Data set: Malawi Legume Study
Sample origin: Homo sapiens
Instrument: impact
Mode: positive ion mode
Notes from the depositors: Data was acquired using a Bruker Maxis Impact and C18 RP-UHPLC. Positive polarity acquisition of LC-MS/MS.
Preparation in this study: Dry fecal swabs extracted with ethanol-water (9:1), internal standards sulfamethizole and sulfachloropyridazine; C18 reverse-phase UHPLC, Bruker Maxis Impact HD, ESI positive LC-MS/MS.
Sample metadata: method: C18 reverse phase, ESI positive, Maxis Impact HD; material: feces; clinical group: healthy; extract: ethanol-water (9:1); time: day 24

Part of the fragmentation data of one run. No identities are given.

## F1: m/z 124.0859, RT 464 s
peaks <- data.frame(mz = c(107.0606, 115.9648, 124.0860),
  intensity = c(2, 2, 100))

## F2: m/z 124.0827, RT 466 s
peaks <- data.frame(mz = c(116.9707, 124.0861),
  intensity = c(2, 100))

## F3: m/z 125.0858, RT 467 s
peaks <- data.frame(mz = c(83.0568, 84.0539, 107.0641),
  intensity = c(100, 48, 44))

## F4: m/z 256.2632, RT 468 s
peaks <- data.frame(mz = c(83.0861, 84.0662, 101.0555, 139.9841, 147.1174, 174.0802, 236.2360, 237.1288, 238.2559, 256.2609),
  intensity = c(2, 3, 3, 2, 3, 2, 2, 3, 3, 100))

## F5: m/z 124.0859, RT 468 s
peaks <- data.frame(mz = c(74.9308, 83.0588, 84.9548, 95.0594, 107.0574, 115.9601, 124.0864),
  intensity = c(2, 6, 3, 3, 2, 3, 100))

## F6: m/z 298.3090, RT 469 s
peaks <- data.frame(mz = c(83.0830, 103.0740, 116.1052, 141.0497, 158.0046, 184.8887, 242.1565, 258.2788, 279.2383, 298.3074),
  intensity = c(7, 7, 11, 7, 7, 19, 10, 11, 9, 100))

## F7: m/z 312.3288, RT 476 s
peaks <- data.frame(mz = c(88.0732, 149.0618, 150.9749, 184.8877, 193.0867, 239.1299, 257.1066, 271.2669, 272.1214, 312.3288),
  intensity = c(11, 4, 5, 5, 4, 5, 5, 4, 4, 100))

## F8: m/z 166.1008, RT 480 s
peaks <- data.frame(mz = c(83.0604, 107.0633, 124.0857, 125.0770, 125.0916, 149.0810),
  intensity = c(15, 10, 100, 8, 17, 11))

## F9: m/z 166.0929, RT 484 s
peaks <- data.frame(mz = c(83.0596, 84.0433, 124.0856, 125.0727, 125.0896, 148.0899, 149.0725, 149.0902, 166.0959),
  intensity = c(5, 9, 67, 14, 5, 4, 4, 4, 100))

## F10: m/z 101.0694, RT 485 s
peaks <- data.frame(mz = c(98.0051, 101.0681),
  intensity = c(6, 100))

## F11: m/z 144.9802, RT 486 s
peaks <- data.frame(mz = c(85.0419, 87.0172, 104.0500, 121.9668, 123.9656, 131.9612, 144.9811),
  intensity = c(12, 7, 16, 100, 7, 9, 14))

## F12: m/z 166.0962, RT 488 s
peaks <- data.frame(mz = c(81.0432, 84.0431, 95.0443, 123.0885, 124.0879, 125.0617, 125.0851, 148.0850, 166.0978),
  intensity = c(8, 5, 8, 7, 76, 8, 15, 6, 100))

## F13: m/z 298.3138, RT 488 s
peaks <- data.frame(mz = c(94.0351, 109.0993, 147.0186, 153.1180, 165.1282, 184.8918, 214.9339, 252.8713, 253.1461, 258.2830),
  intensity = c(26, 43, 46, 32, 48, 32, 28, 100, 41, 30))

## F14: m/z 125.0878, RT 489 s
peaks <- data.frame(mz = c(83.0627, 84.0473, 107.0600, 125.0884),
  intensity = c(14, 14, 9, 100))

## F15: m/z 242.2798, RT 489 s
peaks <- data.frame(mz = c(139.0744, 159.8051, 161.1344, 165.9700, 240.2945),
  intensity = c(76, 50, 55, 100, 55))

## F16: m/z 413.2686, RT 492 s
peaks <- data.frame(mz = c(106.9512, 115.0573, 135.1199, 174.0161, 175.9539, 184.0747, 189.1643, 280.2174, 302.8205, 413.2697),
  intensity = c(9, 12, 10, 13, 11, 9, 8, 7, 8, 100))

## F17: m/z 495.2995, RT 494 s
peaks <- data.frame(mz = c(101.0694, 184.0717, 189.0551, 226.9506, 229.0369, 284.8091, 303.0890, 344.7938, 354.7735, 495.3034),
  intensity = c(9, 10, 11, 8, 9, 8, 9, 9, 9, 100))

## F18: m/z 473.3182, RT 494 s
peaks <- data.frame(mz = c(121.0373, 153.0095, 162.9095, 168.0400, 249.0621, 305.1304, 350.9626, 361.1932, 417.2575, 471.3431),
  intensity = c(51, 37, 59, 38, 43, 66, 46, 100, 47, 40))

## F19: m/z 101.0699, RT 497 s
peaks <- data.frame(mz = c(83.0871, 101.0709),
  intensity = c(6, 100))

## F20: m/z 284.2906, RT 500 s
peaks <- data.frame(mz = c(80.9424, 83.0829, 185.0943, 192.8740, 198.8623, 238.0899, 261.9009, 263.8976, 279.9118, 284.2943),
  intensity = c(8, 15, 8, 9, 8, 9, 7, 10, 18, 100))

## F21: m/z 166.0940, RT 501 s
peaks <- data.frame(mz = c(80.9468, 85.0373, 122.0621, 124.0867, 143.9972, 149.0708, 151.0123),
  intensity = c(6, 8, 7, 100, 8, 16, 5))

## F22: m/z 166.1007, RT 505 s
peaks <- data.frame(mz = c(84.0443, 124.0857, 125.0856, 142.9718, 148.0908, 149.0896, 150.0718, 166.0981),
  intensity = c(7, 75, 11, 4, 8, 5, 5, 100))

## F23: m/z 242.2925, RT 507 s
peaks <- data.frame(mz = c(160.0785, 160.9630, 182.0939, 184.8883, 204.7948, 227.1165, 228.8913),
  intensity = c(64, 73, 48, 45, 100, 39, 48))

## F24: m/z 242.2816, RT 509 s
peaks <- data.frame(mz = c(143.9637, 160.0462, 174.9011, 175.0372, 184.8863, 186.8851, 199.9367, 201.1106, 226.9432, 242.2820),
  intensity = c(4, 6, 5, 6, 9, 8, 5, 10, 6, 100))

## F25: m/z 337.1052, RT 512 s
peaks <- data.frame(mz = c(173.0830, 183.0562, 184.8976, 233.0644, 235.1410, 267.1705, 280.1247, 284.2120, 303.2996, 337.1009),
  intensity = c(5, 5, 5, 4, 6, 4, 5, 7, 5, 100))

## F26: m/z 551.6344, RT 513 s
peaks <- data.frame(mz = c(117.0831, 133.0872, 282.2811, 284.8111, 296.2538, 298.3419, 367.7641, 385.7494, 425.7693, 551.6323),
  intensity = c(9, 5, 5, 5, 9, 10, 5, 6, 7, 100))

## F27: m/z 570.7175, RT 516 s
peaks <- data.frame(mz = c(80.9479, 98.1031, 216.1492, 282.2732, 300.2970, 342.2314, 469.4236, 483.6907, 568.5673, 570.7222),
  intensity = c(7, 6, 8, 8, 12, 7, 6, 10, 29, 100))

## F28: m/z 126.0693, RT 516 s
peaks <- data.frame(mz = c(115.9350, 115.9667, 116.9704, 124.0887, 126.0656),
  intensity = c(10, 14, 41, 11, 100))

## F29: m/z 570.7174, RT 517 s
peaks <- data.frame(mz = c(117.0896, 184.8873, 216.1467, 291.2174, 300.2896, 311.2942, 433.3539, 567.5964, 568.5726, 570.7195),
  intensity = c(8, 8, 8, 8, 8, 6, 6, 7, 17, 100))

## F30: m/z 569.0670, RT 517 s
peaks <- data.frame(mz = c(81.0311, 117.0894, 189.1659, 203.0905, 244.1124, 273.1919, 282.2797, 300.2940, 566.5558, 567.4695),
  intensity = c(55, 47, 38, 44, 54, 37, 39, 79, 100, 39))

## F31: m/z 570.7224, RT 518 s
peaks <- data.frame(mz = c(151.0112, 186.1279, 233.1865, 300.2911, 502.7201, 527.4646, 554.3943, 559.9749, 568.5667, 570.7214),
  intensity = c(4, 9, 4, 6, 5, 6, 4, 4, 8, 100))

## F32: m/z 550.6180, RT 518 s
peaks <- data.frame(mz = c(117.0900, 137.1061, 184.8885, 237.1534, 285.8153, 298.3446, 299.3441, 384.7351, 449.1930, 529.4332),
  intensity = c(38, 68, 74, 40, 40, 100, 46, 46, 41, 40))

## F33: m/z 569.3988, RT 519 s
peaks <- data.frame(mz = c(121.1018, 157.1015, 175.1350, 184.8965, 247.8318, 264.2643, 300.2878, 310.3036, 537.6700, 567.5530),
  intensity = c(59, 58, 52, 67, 100, 68, 64, 62, 57, 77))

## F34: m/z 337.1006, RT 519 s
peaks <- data.frame(mz = c(107.0854, 132.9921, 153.0009, 209.9153, 211.1866, 275.1976, 276.1582, 310.8964, 321.1426, 337.1032),
  intensity = c(5, 6, 4, 3, 4, 3, 4, 4, 4, 100))

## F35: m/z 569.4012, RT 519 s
peaks <- data.frame(mz = c(80.9484, 81.0295, 141.1627, 186.1205, 200.9613, 226.9519, 311.3074, 502.7534, 566.5806, 566.6218),
  intensity = c(61, 51, 52, 49, 52, 100, 46, 46, 46, 85))

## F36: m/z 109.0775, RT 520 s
peaks <- data.frame(mz = c(88.0029, 93.0423, 94.0577, 97.0065, 106.0624, 109.0750),
  intensity = c(27, 14, 12, 17, 11, 100))

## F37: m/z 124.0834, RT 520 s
peaks <- data.frame(mz = c(83.0610, 84.0446, 107.0621, 124.0865),
  intensity = c(2, 1, 1, 100))

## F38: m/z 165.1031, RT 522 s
peaks <- data.frame(mz = c(107.0623, 124.0869, 147.0931, 148.0854, 149.0647, 149.0818, 165.1058),
  intensity = c(5, 100, 8, 15, 5, 7, 22))

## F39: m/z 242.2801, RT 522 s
peaks <- data.frame(mz = c(90.9740, 133.0514, 139.0806, 162.0659, 184.8829, 211.2070, 226.1220),
  intensity = c(40, 100, 82, 82, 55, 80, 47))

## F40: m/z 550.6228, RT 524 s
peaks <- data.frame(mz = c(172.0817, 184.8889, 188.1604, 191.8990, 298.3474, 299.3517, 317.2156, 486.7006, 492.0722, 550.6299),
  intensity = c(2, 3, 2, 2, 5, 4, 2, 3, 2, 100))

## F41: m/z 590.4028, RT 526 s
peaks <- data.frame(mz = c(264.2670, 282.2812, 310.3113, 312.3194, 576.5743, 577.5712, 587.4515, 587.5486, 588.5557, 590.4003),
  intensity = c(28, 9, 8, 7, 72, 7, 7, 100, 28, 77))

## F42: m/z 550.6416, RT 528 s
peaks <- data.frame(mz = c(117.0931, 208.9098, 233.1711, 282.8143, 298.3186, 298.3481, 300.3587, 548.5422, 548.6052, 548.8858),
  intensity = c(21, 17, 18, 21, 19, 100, 23, 22, 19, 22))

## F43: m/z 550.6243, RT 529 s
peaks <- data.frame(mz = c(184.8898, 190.1145, 226.9552, 233.0247, 276.9446, 298.3459, 299.3517, 365.2053, 548.4591, 550.6293),
  intensity = c(3, 2, 1, 2, 2, 10, 4, 2, 2, 100))

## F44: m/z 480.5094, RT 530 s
peaks <- data.frame(mz = c(175.9527, 197.9831, 226.2395, 228.2294, 252.1269, 256.2680, 267.1251, 295.1461, 342.7708, 480.5129),
  intensity = c(5, 6, 7, 8, 6, 12, 6, 6, 9, 100))

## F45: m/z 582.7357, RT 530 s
peaks <- data.frame(mz = c(81.0299, 88.0441, 117.0886, 244.1723, 245.2283, 263.2376, 297.1155, 302.2130, 409.2622, 580.5089),
  intensity = c(62, 57, 100, 66, 94, 51, 54, 63, 59, 56))

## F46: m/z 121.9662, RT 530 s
peaks <- data.frame(mz = c(120.9646, 121.9665, 122.0719, 122.0950),
  intensity = c(13, 100, 55, 17))

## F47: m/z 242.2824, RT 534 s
peaks <- data.frame(mz = c(86.1015, 182.1342, 184.8902, 200.9911, 201.9859, 242.2843),
  intensity = c(5, 6, 13, 5, 4, 100))

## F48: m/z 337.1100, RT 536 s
peaks <- data.frame(mz = c(125.0208, 149.1399, 185.9290, 190.8957, 197.0680, 198.9993, 204.8769, 241.0977, 275.1376, 321.3194),
  intensity = c(100, 97, 94, 84, 72, 63, 88, 75, 81, 88))

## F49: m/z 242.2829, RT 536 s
peaks <- data.frame(mz = c(85.0985, 135.1027, 194.0538, 199.0979, 213.1482, 242.2827),
  intensity = c(5, 5, 4, 7, 6, 100))

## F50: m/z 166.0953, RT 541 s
peaks <- data.frame(mz = c(124.0862, 125.0755, 148.0932, 152.0993, 166.0961),
  intensity = c(79, 6, 5, 4, 100))

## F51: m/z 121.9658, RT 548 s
peaks <- data.frame(mz = c(79.0486, 82.0625, 114.9803, 121.9655),
  intensity = c(15, 13, 13, 100))

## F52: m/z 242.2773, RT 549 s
peaks <- data.frame(mz = c(85.1006, 107.9626, 136.1094, 173.0194, 200.1133, 202.1489, 205.1271, 214.0994),
  intensity = c(100, 35, 40, 29, 29, 45, 64, 51))

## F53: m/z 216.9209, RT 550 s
peaks <- data.frame(mz = c(80.9467, 90.9737, 132.0793, 148.9364, 148.9827, 160.0988, 200.1531),
  intensity = c(100, 26, 28, 23, 20, 25, 21))

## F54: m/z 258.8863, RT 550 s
peaks <- data.frame(mz = c(90.9766, 100.1136, 111.0937, 113.1276, 190.8987, 192.9178, 198.9958, 233.1395, 257.1368),
  intensity = c(100, 6, 10, 5, 17, 7, 5, 10, 9))

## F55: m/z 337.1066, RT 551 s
peaks <- data.frame(mz = c(90.9759, 125.0953, 169.0328, 200.1228, 208.9114, 236.8758, 268.9880, 308.8939, 335.1781, 337.1027),
  intensity = c(5, 4, 14, 7, 8, 5, 4, 4, 4, 100))

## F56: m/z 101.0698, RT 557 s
peaks <- data.frame(mz = c(83.0817, 89.0013, 101.0697),
  intensity = c(8, 8, 100))

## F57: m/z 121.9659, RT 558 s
peaks <- data.frame(mz = c(80.0511, 114.9791, 121.9678),
  intensity = c(17, 10, 100))

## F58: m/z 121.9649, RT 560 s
peaks <- data.frame(mz = c(108.0664, 121.9634),
  intensity = c(10, 100))

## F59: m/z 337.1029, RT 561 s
peaks <- data.frame(mz = c(111.0782, 150.9739, 169.0317, 187.0416, 208.9084, 284.9183, 335.1556, 335.2300, 335.2648, 337.1032),
  intensity = c(4, 4, 11, 10, 4, 6, 4, 6, 6, 100))

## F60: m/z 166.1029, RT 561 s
peaks <- data.frame(mz = c(123.0920, 124.0864, 125.0890, 140.0981, 148.0857, 149.0710, 151.0085),
  intensity = c(4, 100, 10, 5, 7, 7, 7))

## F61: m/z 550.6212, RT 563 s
peaks <- data.frame(mz = c(87.0449, 90.9786, 158.9617, 264.2646, 282.2742, 298.3478, 299.3489, 345.8994, 547.3848, 550.6292),
  intensity = c(4, 3, 2, 5, 3, 11, 2, 3, 2, 100))

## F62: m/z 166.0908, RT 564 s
peaks <- data.frame(mz = c(80.9471, 107.0603, 123.0865, 124.0490, 124.0868, 125.0666, 125.0908, 148.0886),
  intensity = c(4, 10, 4, 10, 100, 19, 5, 16))

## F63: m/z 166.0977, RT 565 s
peaks <- data.frame(mz = c(83.0631, 85.0379, 122.0086, 124.0856, 125.0686, 125.0885, 148.0847, 151.0149, 164.1152, 166.0954),
  intensity = c(4, 4, 3, 70, 7, 9, 5, 3, 5, 100))

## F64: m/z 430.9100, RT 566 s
peaks <- data.frame(mz = c(90.9763, 135.0862, 158.9642, 226.9506, 250.8566, 388.8440, 392.6763, 429.2871, 429.3239, 429.3695),
  intensity = c(25, 11, 11, 100, 6, 7, 12, 23, 14, 8))

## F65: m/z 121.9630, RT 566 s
peaks <- data.frame(mz = c(95.0610, 121.9655),
  intensity = c(8, 100))

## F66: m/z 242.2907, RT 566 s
peaks <- data.frame(mz = c(85.1025, 90.9760, 107.9482, 107.9649, 113.1378, 173.0238, 203.0885, 226.1317, 226.1871),
  intensity = c(44, 46, 54, 100, 52, 65, 48, 77, 54))

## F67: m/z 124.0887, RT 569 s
peaks <- data.frame(mz = c(83.0591, 107.0598, 116.9146, 124.0863),
  intensity = c(3, 1, 1, 100))

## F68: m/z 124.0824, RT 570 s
peaks <- data.frame(mz = c(82.0660, 83.0600, 124.0861),
  intensity = c(1, 1, 100))

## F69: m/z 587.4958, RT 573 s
peaks <- data.frame(mz = c(83.0846, 216.9255, 263.2385, 309.2764, 331.2573, 353.0494, 430.2217, 584.0790, 584.4054, 587.4996),
  intensity = c(7, 12, 8, 8, 11, 8, 7, 15, 19, 100))

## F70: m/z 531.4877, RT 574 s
peaks <- data.frame(mz = c(89.0531, 90.9778, 158.9649, 170.9679, 226.9504, 263.2141, 528.4955, 529.4129, 529.5361, 531.4858),
  intensity = c(8, 23, 25, 6, 88, 5, 7, 5, 9, 100))

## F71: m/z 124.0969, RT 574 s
peaks <- data.frame(mz = c(83.0596, 84.0824),
  intensity = c(100, 11))

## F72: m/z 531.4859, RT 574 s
peaks <- data.frame(mz = c(90.9768, 158.9606, 226.9510, 227.9622, 316.9689, 362.9270, 364.1360, 378.9557, 529.5558, 531.4835),
  intensity = c(7, 8, 36, 2, 2, 2, 2, 2, 3, 100))

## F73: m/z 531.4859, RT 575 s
peaks <- data.frame(mz = c(90.9762, 158.9602, 160.8755, 184.8965, 226.9504, 362.9294, 417.9826, 529.4103, 529.5192, 531.4848),
  intensity = c(7, 6, 1, 1, 19, 1, 1, 1, 2, 100))

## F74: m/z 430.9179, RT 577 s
peaks <- data.frame(mz = c(90.9763, 135.0751, 148.9325, 158.9649, 226.9517, 250.8849, 267.0302, 300.8947, 428.3020, 429.3251),
  intensity = c(19, 6, 6, 18, 100, 6, 6, 6, 11, 8))

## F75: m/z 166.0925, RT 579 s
peaks <- data.frame(mz = c(124.0863, 125.0646, 125.0856, 148.0894),
  intensity = c(100, 8, 9, 5))

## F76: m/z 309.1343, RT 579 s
peaks <- data.frame(mz = c(90.9784, 121.0609, 140.9020, 152.1048, 168.0379, 172.0645, 179.0611, 195.9677, 211.0988, 307.1447),
  intensity = c(39, 40, 40, 68, 39, 47, 33, 54, 54, 100))

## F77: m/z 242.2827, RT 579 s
peaks <- data.frame(mz = c(85.1005, 90.9604, 106.9548, 107.9651, 176.9793, 179.9863, 196.1006, 206.9769, 242.2855),
  intensity = c(9, 3, 5, 10, 2, 3, 4, 3, 100))

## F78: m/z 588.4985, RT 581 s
peaks <- data.frame(mz = c(90.9729, 184.9692, 226.9557, 283.2926, 317.1513, 331.2582, 332.2584, 363.1370, 502.9915, 586.5742),
  intensity = c(62, 67, 100, 89, 58, 89, 89, 60, 69, 60))

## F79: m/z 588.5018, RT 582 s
peaks <- data.frame(mz = c(158.9661, 221.1214, 263.2367, 318.9758, 329.2158, 331.2652, 480.8831, 585.0900, 585.3784, 586.3658),
  intensity = c(100, 54, 55, 66, 49, 60, 55, 98, 89, 63))

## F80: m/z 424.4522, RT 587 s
peaks <- data.frame(mz = c(90.9759, 149.0570, 190.8860, 190.9040, 218.9118, 227.0996, 243.9958, 311.1093, 356.2172, 424.4497),
  intensity = c(30, 12, 16, 24, 15, 14, 11, 12, 12, 100))

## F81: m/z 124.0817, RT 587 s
peaks <- data.frame(mz = c(83.0597, 84.0428, 107.0612, 109.0900),
  intensity = c(100, 49, 51, 24))

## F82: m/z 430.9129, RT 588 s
peaks <- data.frame(mz = c(90.9762, 129.0662, 158.9637, 163.0986, 226.9509, 260.8912, 428.3050, 429.2185, 429.2797, 429.3675),
  intensity = c(43, 9, 30, 8, 100, 8, 14, 16, 22, 9))

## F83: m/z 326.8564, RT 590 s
peaks <- data.frame(mz = c(87.9764, 90.9760, 104.9991, 117.0360, 158.9652, 190.9013, 190.9708, 261.8936, 279.9070, 325.1628),
  intensity = c(5, 100, 10, 7, 43, 12, 7, 9, 5, 8))

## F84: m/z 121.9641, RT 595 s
peaks <- data.frame(mz = c(120.0834, 121.9652),
  intensity = c(9, 100))

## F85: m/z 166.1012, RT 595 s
peaks <- data.frame(mz = c(124.0879, 125.0797, 148.0865, 166.0975),
  intensity = c(81, 6, 15, 100))

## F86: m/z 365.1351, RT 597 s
peaks <- data.frame(mz = c(90.9773, 158.9463, 158.9637, 159.9673, 226.9514, 227.9497, 237.1055, 253.1707, 363.2018, 365.1316),
  intensity = c(30, 11, 25, 15, 53, 11, 12, 10, 11, 100))

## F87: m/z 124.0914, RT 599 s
peaks <- data.frame(mz = c(83.0593, 107.0611),
  intensity = c(100, 22))

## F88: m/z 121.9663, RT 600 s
peaks <- data.frame(mz = c(79.9404, 80.0221, 121.9663),
  intensity = c(8, 11, 100))

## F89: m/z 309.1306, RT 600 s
peaks <- data.frame(mz = c(90.9753, 153.0497, 172.9788, 175.0324, 211.0905, 240.9737, 249.1091, 307.1147, 307.1477, 309.1312),
  intensity = c(6, 6, 8, 11, 7, 8, 8, 11, 13, 100))

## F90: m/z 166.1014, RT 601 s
peaks <- data.frame(mz = c(84.0826, 107.0595, 124.0867, 125.0876, 148.0868, 149.0800),
  intensity = c(5, 9, 100, 8, 23, 5))

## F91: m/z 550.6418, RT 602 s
peaks <- data.frame(mz = c(157.1162, 223.0650, 230.1959, 276.7237, 295.1449, 298.3438, 525.2892, 547.3369, 547.4246, 548.3378),
  intensity = c(19, 19, 19, 26, 20, 100, 22, 29, 22, 27))

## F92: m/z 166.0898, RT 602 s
peaks <- data.frame(mz = c(83.0646, 85.0446, 107.0617, 108.0416, 120.0804, 124.0869, 125.0818, 139.0939, 148.0810, 150.8358),
  intensity = c(5, 4, 15, 6, 4, 100, 15, 4, 8, 6))

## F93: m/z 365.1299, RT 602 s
peaks <- data.frame(mz = c(90.9763, 127.1472, 142.9409, 158.9660, 193.0832, 226.9508, 305.1783, 306.3187, 320.0417, 363.1654),
  intensity = c(100, 31, 34, 72, 42, 75, 31, 40, 39, 45))

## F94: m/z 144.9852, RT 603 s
peaks <- data.frame(mz = c(121.9655, 123.9638, 131.9606, 144.9823),
  intensity = c(100, 5, 11, 27))

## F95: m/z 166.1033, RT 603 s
peaks <- data.frame(mz = c(124.0856, 125.0865, 126.0855, 149.0744),
  intensity = c(100, 14, 5, 7))

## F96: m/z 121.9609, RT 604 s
peaks <- data.frame(mz = c(82.0651, 107.0625, 121.9638),
  intensity = c(8, 9, 100))

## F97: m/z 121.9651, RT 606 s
peaks <- data.frame(mz = c(82.0547, 83.0614, 94.0661, 121.9653),
  intensity = c(12, 15, 9, 100))

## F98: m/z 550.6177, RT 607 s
peaks <- data.frame(mz = c(80.9494, 87.0454, 169.0430, 176.0747, 226.9525, 298.3478, 299.3485, 345.2444, 418.9887, 530.8539),
  intensity = c(14, 16, 13, 14, 20, 100, 31, 22, 18, 21))

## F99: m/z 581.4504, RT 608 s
peaks <- data.frame(mz = c(195.9729, 200.1082, 301.2090, 302.2135, 325.2133, 376.9375, 399.9617, 578.6691, 579.6857, 581.4509),
  intensity = c(13, 10, 31, 19, 49, 10, 11, 27, 10, 100))

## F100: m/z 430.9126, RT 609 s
peaks <- data.frame(mz = c(90.9759, 158.9609, 165.0920, 226.9501, 294.9528, 311.2978, 362.9348, 428.3137, 429.2784, 429.3223),
  intensity = c(27, 27, 11, 100, 9, 8, 9, 16, 23, 13))
